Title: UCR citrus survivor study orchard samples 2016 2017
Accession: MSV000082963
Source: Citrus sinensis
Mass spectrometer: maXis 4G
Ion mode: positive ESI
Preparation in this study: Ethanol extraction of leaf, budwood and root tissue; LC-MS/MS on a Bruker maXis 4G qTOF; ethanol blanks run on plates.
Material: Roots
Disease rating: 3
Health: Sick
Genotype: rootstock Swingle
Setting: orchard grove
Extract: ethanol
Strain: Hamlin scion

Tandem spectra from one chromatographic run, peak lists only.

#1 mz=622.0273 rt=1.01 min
247.931 ... 53
269.908 ... 61
275.007 ... 65
278.014 ... 55
291.938 ... 65
292.935 ... 82
395.987 ... 55
430.868 ... 72
475.953 ... 76
506.823 ... 55
516.882 ... 68
531.544 ... 80
536.296 ... 61
539.833 ... 110
540.011 ... 99
556.769 ... 57
586.470 ... 76
622.030 ... 1000

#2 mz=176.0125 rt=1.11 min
131.043 ... 247
140.949 ... 376
148.976 ... 312
156.951 ... 273
166.986 ... 286
170.966 ... 662
176.014 ... 1000

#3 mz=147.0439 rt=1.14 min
104.044 ... 53
119.049 ... 175
123.960 ... 76
130.007 ... 94
130.088 ... 69
142.970 ... 76
147.046 ... 1000

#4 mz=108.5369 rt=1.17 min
87.005 ... 199
89.505 ... 76
98.512 ... 1000
99.016 ... 100
104.033 ... 79
105.540 ... 126

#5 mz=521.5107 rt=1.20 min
243.018 ... 123
250.908 ... 119
302.085 ... 106
319.026 ... 110
347.187 ... 106
351.996 ... 119
388.890 ... 102
450.774 ... 131
467.063 ... 140
474.751 ... 127
498.498 ... 212
499.001 ... 153
507.437 ... 114
507.499 ... 1000
508.009 ... 326
508.499 ... 106
509.957 ... 114
518.993 ... 148

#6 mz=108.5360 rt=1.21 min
77.999 ... 610
86.983 ... 634
87.005 ... 537
96.009 ... 1000
99.003 ... 659

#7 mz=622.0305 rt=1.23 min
170.963 ... 43
204.980 ... 46
241.948 ... 46
243.939 ... 89
247.131 ... 69
267.925 ... 43
318.087 ... 50
338.104 ... 55
352.951 ... 57
365.066 ... 53
391.078 ... 45
457.979 ... 46
487.417 ... 57
493.830 ... 46
495.216 ... 50
503.000 ... 60
547.709 ... 81
622.030 ... 1000

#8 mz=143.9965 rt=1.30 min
84.956 ... 306
85.964 ... 389
97.067 ... 417
102.970 ... 1000
104.045 ... 167
109.065 ... 278
118.062 ... 722
120.027 ... 292
120.982 ... 319
122.012 ... 389
125.985 ... 597
127.042 ... 264
142.057 ... 292
143.996 ... 319

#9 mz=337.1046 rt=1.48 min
99.030 ... 28
119.045 ... 55
121.068 ... 22
145.036 ... 22
147.044 ... 1000
147.160 ... 27
213.011 ... 25
226.005 ... 21
274.072 ... 20
294.916 ... 122
304.037 ... 29
312.941 ... 46
314.949 ... 27
337.106 ... 628

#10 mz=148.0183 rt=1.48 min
78.998 ... 201
86.018 ... 145
91.056 ... 258
92.060 ... 182
117.037 ... 113
119.048 ... 1000
124.012 ... 119
130.005 ... 459
131.049 ... 145
148.022 ... 660

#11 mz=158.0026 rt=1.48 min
78.998 ... 206
106.993 ... 847
114.975 ... 443
115.977 ... 153
116.975 ... 176
124.885 ... 229
125.003 ... 1000
126.007 ... 176
130.009 ... 626
146.961 ... 214
152.999 ... 206
153.920 ... 145
158.006 ... 969

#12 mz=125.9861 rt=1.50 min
84.960 ... 1000
99.090 ... 50
102.970 ... 206
125.985 ... 59

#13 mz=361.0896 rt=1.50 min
85.036 ... 156
91.053 ... 118
147.042 ... 151
156.107 ... 118
215.056 ... 134
233.066 ... 122
242.090 ... 126
260.920 ... 143
281.039 ... 130
287.014 ... 122
292.905 ... 122
298.689 ... 147
303.994 ... 147
314.883 ... 139
330.379 ... 122
336.935 ... 126
350.000 ... 139
361.088 ... 1000

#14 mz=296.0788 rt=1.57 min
98.977 ... 49
110.974 ... 31
143.000 ... 38
163.039 ... 1000
164.041 ... 33
200.033 ... 41
201.009 ... 32
203.024 ... 40
212.033 ... 50
237.034 ... 73
255.050 ... 42
264.059 ... 88
273.030 ... 51
273.063 ... 596
274.067 ... 44
287.047 ... 38
291.040 ... 98
293.035 ... 32

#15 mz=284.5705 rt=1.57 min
112.997 ... 97
119.046 ... 121
161.009 ... 121
163.039 ... 1000
185.013 ... 84
187.996 ... 82
193.025 ... 94
195.015 ... 77
197.047 ... 79
200.959 ... 79
201.125 ... 116
218.970 ... 97
233.046 ... 89
237.039 ... 188
262.037 ... 97
262.937 ... 84
273.063 ... 510
275.052 ... 79

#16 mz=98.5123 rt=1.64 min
87.004 ... 940
88.009 ... 582
96.012 ... 1000

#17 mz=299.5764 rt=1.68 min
99.039 ... 61
127.036 ... 63
143.002 ... 132
163.011 ... 61
175.045 ... 61
193.049 ... 501
193.162 ... 72
200.986 ... 67
234.997 ... 61
237.024 ... 160
267.023 ... 72
267.963 ... 72
269.978 ... 68
270.066 ... 178
279.062 ... 1000
281.067 ... 65
288.071 ... 193
297.074 ... 96

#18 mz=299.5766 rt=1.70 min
128.975 ... 110
149.063 ... 138
175.036 ... 118
178.024 ... 154
193.050 ... 443
195.069 ... 126
196.025 ... 134
215.043 ... 118
218.998 ... 138
237.028 ... 183
237.114 ... 114
242.999 ... 142
255.715 ... 118
256.927 ... 110
268.973 ... 207
275.021 ... 126
279.065 ... 1000
291.025 ... 146

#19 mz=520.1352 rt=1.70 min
129.056 ... 114
177.046 ... 58
193.050 ... 1000
194.053 ... 141
215.036 ... 245
219.016 ... 65
287.049 ... 61
291.018 ... 91
309.029 ... 77
331.100 ... 339
355.104 ... 215
356.114 ... 107
377.089 ... 75
424.121 ... 73
498.485 ... 129
501.154 ... 114
507.495 ... 104
520.132 ... 673

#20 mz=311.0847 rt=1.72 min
122.041 ... 173
144.059 ... 108
149.134 ... 92
160.109 ... 95
177.054 ... 180
193.054 ... 193
195.054 ... 197
216.967 ... 92
243.029 ... 98
251.073 ... 169
264.873 ... 95
270.000 ... 102
270.062 ... 149
279.062 ... 1000
280.915 ... 95
288.067 ... 180
294.876 ... 95
297.076 ... 88

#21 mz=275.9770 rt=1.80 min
134.059 ... 70
135.073 ... 70
150.187 ... 74
177.089 ... 80
183.880 ... 93
198.944 ... 80
199.966 ... 106
211.077 ... 93
212.924 ... 90
216.933 ... 103
230.948 ... 106
231.103 ... 90
234.951 ... 1000
235.958 ... 247
245.107 ... 87
252.963 ... 333
257.973 ... 109
261.929 ... 99

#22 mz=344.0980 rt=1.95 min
106.066 ... 119
116.047 ... 55
134.061 ... 1000
135.039 ... 38
135.064 ... 120
155.079 ... 42
163.076 ... 212
191.026 ... 36
200.021 ... 40
229.033 ... 37
254.901 ... 47
258.910 ... 37
266.954 ... 40
296.919 ... 32
297.066 ... 41
299.888 ... 36
322.062 ... 36
344.096 ... 185

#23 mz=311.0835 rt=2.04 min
116.985 ... 74
147.043 ... 59
179.024 ... 71
188.065 ... 103
189.015 ... 101
193.050 ... 1000
194.053 ... 111
201.007 ... 98
219.016 ... 206
222.084 ... 61
248.908 ... 78
261.048 ... 64
279.064 ... 169
287.849 ... 71
288.064 ... 209
291.042 ... 160
291.076 ... 152
291.130 ... 67

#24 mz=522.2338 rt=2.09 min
121.029 ... 465
121.065 ... 262
122.030 ... 144
138.085 ... 214
161.130 ... 192
209.153 ... 749
223.094 ... 712
227.167 ... 299
229.962 ... 144
237.193 ... 125
385.151 ... 144
444.787 ... 140
448.173 ... 148
498.495 ... 989
498.993 ... 133
507.504 ... 494
510.009 ... 225
522.233 ... 1000

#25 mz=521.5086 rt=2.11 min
81.068 ... 214
121.065 ... 403
161.130 ... 344
177.055 ... 260
191.180 ... 312
193.049 ... 825
209.157 ... 260
219.172 ... 325
223.079 ... 227
237.192 ... 487
331.045 ... 221
331.108 ... 312
395.488 ... 221
403.835 ... 227
498.493 ... 876
507.503 ... 1000
509.992 ... 234
519.204 ... 299

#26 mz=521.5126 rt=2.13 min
177.168 ... 300
179.146 ... 518
184.059 ... 309
193.053 ... 527
225.159 ... 354
350.401 ... 309
351.082 ... 300
376.183 ... 309
415.922 ... 436
434.981 ... 300
466.865 ... 300
477.342 ... 336
478.177 ... 300
498.498 ... 1000
498.992 ... 591
507.499 ... 854
516.502 ... 754
518.234 ... 345

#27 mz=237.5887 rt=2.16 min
127.032 ... 221
143.084 ... 32
147.041 ... 82
158.996 ... 33
175.036 ... 108
176.046 ... 46
186.104 ... 336
187.041 ... 139
191.957 ... 31
203.069 ... 1000
204.072 ... 216
205.078 ... 58
205.098 ... 34
213.925 ... 78
215.030 ... 53
216.967 ... 32
223.108 ... 33
230.097 ... 507

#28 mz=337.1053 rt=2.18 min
91.054 ... 49
128.063 ... 47
144.905 ... 53
167.071 ... 61
235.046 ... 51
236.108 ... 51
243.077 ... 55
246.163 ... 70
247.143 ... 55
278.905 ... 51
294.918 ... 139
306.087 ... 90
312.935 ... 80
313.053 ... 51
317.934 ... 70
318.114 ... 68
334.038 ... 76
337.105 ... 1000

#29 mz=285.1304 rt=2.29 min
99.047 ... 103
135.041 ... 94
142.079 ... 103
174.051 ... 84
181.083 ... 106
191.047 ... 97
215.057 ... 87
218.945 ... 110
220.110 ... 116
226.035 ... 84
227.051 ... 84
255.951 ... 90
260.921 ... 110
270.043 ... 123
270.897 ... 84
271.037 ... 103
273.024 ... 100
285.131 ... 1000

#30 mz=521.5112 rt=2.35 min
121.025 ... 135
147.044 ... 165
213.071 ... 246
219.020 ... 177
224.110 ... 238
279.033 ... 196
433.936 ... 181
444.127 ... 142
455.166 ... 142
498.497 ... 692
498.536 ... 173
498.996 ... 365
499.367 ... 142
507.495 ... 1000
508.004 ... 365
511.013 ... 138
519.267 ... 450
519.711 ... 273

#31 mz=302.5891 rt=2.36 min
85.026 ... 303
97.028 ... 223
105.033 ... 1000
128.989 ... 171
158.998 ... 199
170.997 ... 192
200.042 ... 233
219.017 ... 282
221.750 ... 174
224.106 ... 380
237.029 ... 422
259.097 ... 139
260.939 ... 167
279.038 ... 571
280.038 ... 185
280.061 ... 373
298.074 ... 139
301.062 ... 324

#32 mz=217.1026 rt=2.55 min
116.051 ... 25
121.065 ... 1000
122.069 ... 93
134.060 ... 768
135.063 ... 115
138.091 ... 22
152.072 ... 60
217.102 ... 207

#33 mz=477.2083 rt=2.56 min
85.028 ... 113
97.025 ... 63
109.025 ... 46
115.036 ... 156
127.040 ... 85
133.049 ... 63
145.050 ... 110
165.103 ... 309
166.106 ... 63
183.114 ... 1000
184.116 ... 122
223.054 ... 52
297.136 ... 50
327.165 ... 46
345.162 ... 242
402.690 ... 42
415.021 ... 64
477.211 ... 265

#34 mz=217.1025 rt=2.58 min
77.039 ... 106
92.057 ... 53
93.071 ... 44
102.969 ... 66
105.053 ... 77
106.063 ... 55
121.034 ... 46
121.064 ... 863
122.068 ... 113
131.083 ... 40
132.044 ... 49
134.059 ... 1000
135.060 ... 66
152.072 ... 49
160.093 ... 71
161.138 ... 35
174.052 ... 42
217.105 ... 148

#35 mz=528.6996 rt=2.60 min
95.050 ... 278
97.028 ... 246
229.087 ... 370
367.192 ... 178
451.172 ... 289
451.668 ... 195
453.176 ... 270
462.690 ... 281
471.191 ... 333
489.214 ... 532
490.187 ... 181
499.179 ... 195
499.691 ... 241
501.183 ... 368
508.189 ... 468
517.191 ... 1000
517.690 ... 741
527.165 ... 219

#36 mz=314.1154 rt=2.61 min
85.028 ... 97
149.060 ... 1000
181.014 ... 103
182.126 ... 125
183.085 ... 100
183.117 ... 94
203.049 ... 91
213.042 ... 169
235.768 ... 116
253.069 ... 97
253.126 ... 157
269.104 ... 94
273.088 ... 163
277.038 ... 298
277.089 ... 103
282.095 ... 179
294.101 ... 166
294.916 ... 147

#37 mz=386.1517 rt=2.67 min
105.033 ... 747
109.027 ... 71
121.065 ... 418
122.070 ... 74
127.040 ... 143
138.092 ... 154
145.055 ... 106
205.086 ... 87
223.095 ... 131
224.076 ... 136
224.106 ... 1000
242.124 ... 103
247.101 ... 76
259.089 ... 87
269.925 ... 94
326.102 ... 83
342.029 ... 78
364.914 ... 83

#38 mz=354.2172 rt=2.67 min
84.958 ... 373
105.033 ... 463
121.036 ... 567
124.993 ... 403
143.085 ... 448
158.997 ... 388
162.090 ... 1000
164.100 ... 418
165.048 ... 388
167.215 ... 388
186.063 ... 418
189.072 ... 761
266.945 ... 388
269.976 ... 478
296.936 ... 373
312.078 ... 388
314.013 ... 418
341.074 ... 761

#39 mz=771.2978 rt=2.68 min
105.033 ... 31
106.036 ... 16
121.066 ... 88
127.040 ... 29
138.091 ... 27
224.107 ... 244
225.108 ... 29
231.050 ... 15
242.117 ... 44
300.140 ... 17
476.154 ... 28
494.164 ... 27
512.176 ... 71
530.187 ... 206
531.190 ... 29
532.214 ... 15
548.200 ... 21
771.299 ... 1000

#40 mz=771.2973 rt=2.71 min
105.033 ... 120
138.096 ... 115
160.075 ... 92
203.069 ... 89
219.022 ... 126
224.104 ... 319
225.109 ... 149
296.045 ... 94
354.094 ... 89
397.170 ... 84
426.164 ... 94
466.832 ... 99
471.214 ... 86
476.163 ... 113
530.192 ... 408
531.189 ... 84
618.746 ... 94
771.299 ... 1000

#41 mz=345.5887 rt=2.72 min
87.044 ... 170
105.031 ... 1000
169.099 ... 170
191.023 ... 178
219.017 ... 335
224.110 ... 874
225.109 ... 291
234.039 ... 204
237.027 ... 509
237.853 ... 165
244.963 ... 183
261.028 ... 187
279.045 ... 730
303.095 ... 304
307.037 ... 217
310.076 ... 187
321.050 ... 283
335.069 ... 191

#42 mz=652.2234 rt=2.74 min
105.035 ... 183
127.034 ... 73
207.060 ... 65
224.108 ... 1000
225.110 ... 421
242.117 ... 630
243.115 ... 94
323.107 ... 77
337.101 ... 240
338.110 ... 71
347.079 ... 126
357.078 ... 89
490.170 ... 69
491.172 ... 77
509.135 ... 65
543.603 ... 69
574.224 ... 71
639.023 ... 65

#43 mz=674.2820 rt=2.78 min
121.062 ... 81
122.063 ... 45
123.082 ... 52
138.090 ... 117
144.059 ... 69
157.066 ... 69
167.085 ... 51
195.079 ... 74
196.083 ... 51
213.091 ... 917
214.095 ... 93
303.092 ... 45
357.135 ... 130
375.144 ... 77
376.143 ... 66
451.102 ... 51
560.092 ... 61
674.278 ... 1000

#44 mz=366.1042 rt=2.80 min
85.029 ... 106
109.029 ... 43
119.049 ... 58
131.045 ... 56
147.044 ... 147
149.021 ... 78
153.016 ... 126
175.039 ... 490
176.047 ... 46
207.065 ... 1000
301.064 ... 59
303.087 ... 238
325.076 ... 297
333.075 ... 59
334.081 ... 231
343.088 ... 388
345.029 ... 56
351.110 ... 188

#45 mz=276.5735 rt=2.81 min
147.045 ... 274
161.012 ... 174
175.037 ... 459
179.019 ... 138
179.068 ... 128
185.007 ... 112
203.024 ... 325
203.067 ... 185
207.065 ... 1000
208.066 ... 182
221.035 ... 258
222.046 ... 434
234.954 ... 393
245.031 ... 130
252.965 ... 168
256.058 ... 505
257.964 ... 272
265.066 ... 189

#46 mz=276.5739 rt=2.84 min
147.044 ... 122
158.998 ... 176
175.038 ... 255
185.002 ... 136
203.020 ... 252
207.065 ... 182
216.940 ... 199
216.969 ... 265
222.051 ... 205
234.953 ... 1000
235.955 ... 122
236.945 ... 122
248.937 ... 152
252.967 ... 537
253.956 ... 109
257.984 ... 235
263.051 ... 149
265.064 ... 209

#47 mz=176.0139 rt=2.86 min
105.963 ... 192
106.993 ... 511
134.010 ... 266
143.037 ... 1000
145.026 ... 234
147.046 ... 415
153.958 ... 170
157.974 ... 330
157.997 ... 138
172.971 ... 404

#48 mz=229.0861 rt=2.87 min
125.068 ... 39
131.049 ... 105
145.933 ... 44
165.964 ... 34
174.986 ... 30
175.040 ... 196
181.953 ... 93
186.952 ... 47
187.038 ... 73
187.127 ... 29
189.089 ... 44
189.955 ... 66
197.051 ... 49
208.062 ... 27
213.052 ... 95
214.068 ... 25
227.063 ... 34
229.088 ... 1000

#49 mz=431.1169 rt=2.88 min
127.039 ... 21
137.060 ... 77
141.051 ... 21
150.032 ... 24
156.949 ... 20
165.052 ... 137
183.065 ... 1000
184.070 ... 65
308.894 ... 21
324.383 ... 21
358.174 ... 20
431.120 ... 104

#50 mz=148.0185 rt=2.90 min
80.999 ... 85
81.940 ... 138
91.054 ... 410
119.048 ... 1000
120.055 ... 170
125.007 ... 122
127.041 ... 165
130.009 ... 489
132.001 ... 170
148.018 ... 766

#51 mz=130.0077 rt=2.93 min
78.986 ... 151
78.996 ... 160
84.960 ... 104
86.020 ... 146
88.951 ... 250
97.009 ... 118
130.010 ... 1000

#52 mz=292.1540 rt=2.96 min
129.054 ... 83
193.082 ... 120
201.014 ... 86
229.087 ... 144
230.089 ... 81
231.076 ... 78
241.092 ... 86
242.935 ... 78
251.925 ... 88
254.047 ... 152
255.036 ... 130
256.062 ... 152
271.086 ... 174
272.055 ... 139
274.077 ... 156
279.293 ... 103
280.090 ... 1000
281.085 ... 132

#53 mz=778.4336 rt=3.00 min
144.061 ... 41
183.107 ... 35
207.066 ... 36
237.135 ... 57
265.153 ... 43
285.072 ... 35
298.167 ... 43
309.192 ... 41
334.183 ... 47
335.193 ... 39
433.369 ... 49
535.459 ... 44
564.369 ... 49
651.580 ... 53
682.738 ... 35
735.491 ... 40
761.421 ... 37
778.435 ... 1000

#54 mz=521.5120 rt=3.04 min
84.964 ... 142
161.030 ... 164
175.040 ... 215
207.065 ... 1000
274.926 ... 173
384.142 ... 146
395.471 ... 151
424.515 ... 164
463.510 ... 219
464.326 ... 178
477.113 ... 173
482.192 ... 178
498.482 ... 448
498.989 ... 146
507.504 ... 566
507.592 ... 146
508.002 ... 169
519.003 ... 155

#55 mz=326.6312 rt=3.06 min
97.991 ... 425
207.086 ... 433
212.099 ... 433
219.089 ... 515
221.090 ... 470
225.095 ... 612
228.093 ... 888
234.093 ... 567
238.085 ... 463
243.098 ... 642
244.089 ... 620
252.108 ... 798
261.098 ... 589
265.088 ... 500
274.094 ... 1000
285.113 ... 836
286.107 ... 500
297.109 ... 485

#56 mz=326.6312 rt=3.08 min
90.024 ... 337
131.048 ... 337
145.111 ... 346
193.087 ... 317
196.172 ... 317
204.072 ... 317
214.082 ... 386
221.087 ... 317
222.085 ... 366
226.080 ... 456
241.050 ... 386
253.089 ... 386
254.101 ... 327
265.096 ... 1000
271.091 ... 614
274.095 ... 525
285.120 ... 525
297.113 ... 485

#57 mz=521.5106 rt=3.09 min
105.033 ... 806
137.091 ... 159
219.180 ... 328
254.119 ... 1000
255.118 ... 375
395.482 ... 190
414.131 ... 159
436.861 ... 241
451.483 ... 228
467.876 ... 151
472.962 ... 216
475.238 ... 172
480.769 ... 177
498.484 ... 207
499.003 ... 155
507.491 ... 763
508.981 ... 168
519.000 ... 172

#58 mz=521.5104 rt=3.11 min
105.034 ... 312
229.092 ... 110
254.072 ... 70
254.118 ... 1000
255.081 ... 112
255.117 ... 195
272.086 ... 76
291.219 ... 85
321.928 ... 74
395.484 ... 117
401.093 ... 89
406.993 ... 106
498.501 ... 437
498.992 ... 102
507.492 ... 341
510.011 ... 127
511.242 ... 74
519.229 ... 78

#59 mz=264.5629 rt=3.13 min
98.979 ... 235
105.035 ... 1000
106.031 ... 151
116.985 ... 151
135.000 ... 96
144.975 ... 110
158.996 ... 490
173.012 ... 212
175.136 ... 110
191.023 ... 313
195.021 ... 209
202.987 ... 252
219.013 ... 235
220.995 ... 168
224.108 ... 551
225.106 ... 165
244.993 ... 374
263.007 ... 151

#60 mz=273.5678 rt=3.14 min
105.033 ... 272
156.938 ... 89
156.994 ... 121
159.003 ... 125
180.923 ... 179
185.988 ... 97
192.980 ... 125
202.084 ... 230
226.073 ... 101
234.952 ... 1000
243.083 ... 93
248.901 ... 109
251.081 ... 117
252.968 ... 393
257.964 ... 230
259.044 ... 183
261.930 ... 163
268.008 ... 109

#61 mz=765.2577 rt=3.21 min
421.205 ... 99
439.213 ... 161
457.226 ... 104
465.191 ... 63
483.205 ... 133
493.160 ... 90
501.218 ... 83
519.166 ... 76
537.185 ... 106
581.175 ... 86
599.179 ... 56
701.216 ... 1000
702.219 ... 315
703.218 ... 108
704.219 ... 68
719.227 ... 137
720.225 ... 79
742.238 ... 58

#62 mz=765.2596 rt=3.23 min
413.204 ... 97
421.200 ... 126
439.213 ... 131
440.223 ... 92
483.206 ... 114
493.157 ... 106
501.219 ... 106
511.165 ... 85
563.165 ... 85
563.189 ... 75
581.175 ... 100
599.186 ... 71
701.219 ... 1000
702.224 ... 306
703.223 ... 74
719.229 ... 157
720.219 ... 78
742.243 ... 107

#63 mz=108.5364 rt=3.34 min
87.006 ... 859
96.008 ... 333
98.942 ... 179
105.014 ... 1000

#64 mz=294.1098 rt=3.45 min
124.951 ... 144
131.090 ... 181
133.049 ... 140
137.004 ... 91
145.047 ... 123
147.046 ... 337
150.087 ... 111
159.081 ... 140
179.003 ... 132
187.076 ... 95
189.125 ... 91
203.094 ... 119
240.943 ... 86
246.922 ... 111
252.944 ... 119
262.918 ... 144
276.918 ... 119
294.113 ... 1000

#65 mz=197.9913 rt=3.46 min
74.927 ... 174
106.993 ... 119
111.120 ... 124
115.961 ... 115
125.007 ... 119
151.039 ... 96
152.956 ... 96
156.967 ... 147
163.027 ... 106
174.972 ... 1000
175.976 ... 156
176.012 ... 284
176.981 ... 161
180.051 ... 151
181.985 ... 106
185.050 ... 248
192.993 ... 243
193.960 ... 106

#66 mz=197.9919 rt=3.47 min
105.033 ... 53
117.068 ... 47
120.042 ... 69
138.953 ... 76
156.958 ... 120
157.963 ... 63
158.002 ... 271
161.039 ... 69
174.972 ... 1000
175.970 ... 76
176.014 ... 186
176.977 ... 69
182.048 ... 94
192.975 ... 189
194.989 ... 44
195.057 ... 107

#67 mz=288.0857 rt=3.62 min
83.023 ... 64
113.061 ... 64
174.044 ... 61
175.056 ... 61
202.092 ... 74
205.037 ... 77
215.059 ... 64
230.041 ... 122
244.063 ... 120
245.936 ... 98
246.021 ... 64
246.940 ... 67
256.057 ... 77
258.040 ... 165
262.984 ... 69
272.129 ... 69
273.063 ... 1000
274.067 ... 170

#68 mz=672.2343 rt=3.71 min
395.197 ... 150
419.173 ... 174
421.175 ... 218
437.198 ... 182
457.193 ... 456
481.174 ... 156
481.202 ... 188
498.186 ... 168
499.199 ... 247
543.186 ... 153
545.204 ... 203
585.200 ... 179
587.224 ... 353
603.208 ... 206
631.203 ... 253
632.204 ... 177
649.223 ... 1000
650.216 ... 285

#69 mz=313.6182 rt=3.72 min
145.071 ... 139
149.060 ... 1000
157.067 ... 149
170.087 ... 193
176.025 ... 139
205.084 ... 183
247.064 ... 144
259.108 ... 168
261.100 ... 153
263.095 ... 203
263.886 ... 139
268.059 ... 144
273.938 ... 213
293.105 ... 144
294.912 ... 178
295.078 ... 257
298.253 ... 173
303.090 ... 153

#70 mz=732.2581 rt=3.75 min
377.180 ... 157
395.186 ... 267
409.206 ... 189
413.201 ... 251
437.200 ... 336
455.207 ... 351
457.188 ... 233
471.208 ... 188
481.190 ... 466
499.201 ... 394
500.205 ... 196
603.207 ... 213
663.234 ... 1000
664.236 ... 477
681.247 ... 517
682.246 ... 228
691.229 ... 182
709.234 ... 163

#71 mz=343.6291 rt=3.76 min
98.975 ... 291
116.986 ... 808
134.995 ... 367
185.131 ... 256
194.104 ... 333
195.017 ... 256
195.064 ... 291
215.085 ... 308
229.102 ... 889
238.104 ... 739
241.098 ... 355
259.108 ... 1000
268.110 ... 333
271.116 ... 714
272.105 ... 534
280.121 ... 389
289.122 ... 329
302.115 ... 329

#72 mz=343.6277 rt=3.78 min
95.050 ... 199
98.977 ... 216
134.995 ... 255
165.072 ... 277
199.111 ... 195
220.044 ... 208
220.096 ... 208
229.079 ... 286
229.098 ... 532
238.102 ... 381
241.094 ... 238
250.101 ... 580
259.110 ... 1000
263.093 ... 459
268.123 ... 303
281.104 ... 290
289.122 ... 208
293.110 ... 268

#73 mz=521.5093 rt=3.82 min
105.034 ... 108
107.086 ... 76
190.050 ... 82
245.081 ... 176
259.050 ... 116
274.074 ... 1000
275.072 ... 116
281.071 ... 84
284.123 ... 89
330.888 ... 92
339.970 ... 84
340.178 ... 100
429.157 ... 79
478.975 ... 100
479.216 ... 79
498.501 ... 408
507.497 ... 508
510.003 ... 211

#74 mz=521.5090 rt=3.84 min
245.074 ... 184
248.918 ... 166
274.070 ... 1000
275.073 ... 208
321.346 ... 117
330.014 ... 120
354.181 ... 134
360.151 ... 120
395.482 ... 117
454.854 ... 117
458.731 ... 170
459.240 ... 124
498.431 ... 117
498.495 ... 375
501.795 ... 134
507.495 ... 456
508.004 ... 159
509.996 ... 156
